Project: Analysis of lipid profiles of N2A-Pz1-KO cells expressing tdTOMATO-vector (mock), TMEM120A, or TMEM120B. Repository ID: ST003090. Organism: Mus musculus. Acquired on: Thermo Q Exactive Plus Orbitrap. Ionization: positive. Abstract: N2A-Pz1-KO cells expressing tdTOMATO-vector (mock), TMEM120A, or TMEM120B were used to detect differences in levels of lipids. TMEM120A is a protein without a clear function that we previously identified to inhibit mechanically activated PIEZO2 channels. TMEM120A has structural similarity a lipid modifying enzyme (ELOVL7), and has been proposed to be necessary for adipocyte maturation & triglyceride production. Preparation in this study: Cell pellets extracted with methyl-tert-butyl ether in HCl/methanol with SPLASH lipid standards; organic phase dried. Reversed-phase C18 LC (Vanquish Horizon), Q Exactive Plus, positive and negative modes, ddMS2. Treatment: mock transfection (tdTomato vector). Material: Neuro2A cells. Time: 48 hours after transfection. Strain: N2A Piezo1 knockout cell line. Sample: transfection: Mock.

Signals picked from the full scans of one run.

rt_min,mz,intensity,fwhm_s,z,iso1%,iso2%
13.69,769.5915,3.2e6,12,-,-,-
13.69,757.6212,1.9e6,12,1,54,-
13.69,844.6046,1.1e6,14,1,61,-
13.69,707.5772,7.4e5,12,1,25,-
13.70,750.5433,1.2e6,10,-,-,-
13.70,764.5954,1.5e6,11,-,-,-
13.71,848.6904,7.3e5,9,1,36,-
13.73,861.7036,2.6e6,9,1,49,-
13.74,778.3295,5.5e7,12,-,-,-
13.74,847.6886,1.4e6,10,-,-,-
13.74,530.4770,9.9e5,11,1,42,-
13.76,726.5423,3.3e6,12,1,51,12
13.76,794.6038,4.5e6,15,1,55,-
13.76,732.5891,4.3e6,12,1,46,-
13.76,822.6193,1.2e6,16,-,-,-
13.76,887.7188,1.1e6,11,1,60,-
13.76,785.0828,8.6e5,8,-,-,-
13.76,1194.8156,8.1e5,7,-,-,-
13.77,820.3574,1.2e7,12,1,35,7
13.77,702.5425,1.2e6,13,-,-,-
13.78,786.5985,1.8e8,13,1,50,14
13.78,782.2816,2.5e7,13,1,31,-
13.78,718.5372,1.2e7,13,1,46,14
13.78,610.1830,2.6e6,10,1,51,28
13.78,391.2834,1.1e6,15,-,-,-
13.78,798.2549,1.0e6,12,3,88,-
13.79,760.3010,3.8e8,12,1,31,5
13.79,777.3263,1.7e8,12,-,-,-
13.79,810.5991,1.0e7,17,1,50,14
13.79,748.5851,3.0e6,13,-,-,-
13.79,846.6562,1.6e6,12,-,-,-
13.79,932.2561,8.7e5,11,1,39,-
13.79,462.3417,6.9e5,18,1,28,-
13.80,779.3329,9.4e6,12,1,11,-
13.80,805.3581,1.5e6,15,-,-,-
13.81,784.2886,1.4e6,13,-,-,-
13.82,847.6589,7.7e5,13,-,-,-
13.83,749.5887,1.3e6,13,-,-,-
13.84,794.5565,1.2e6,4,-,-,-
13.86,556.4928,9.9e5,11,-,-,-
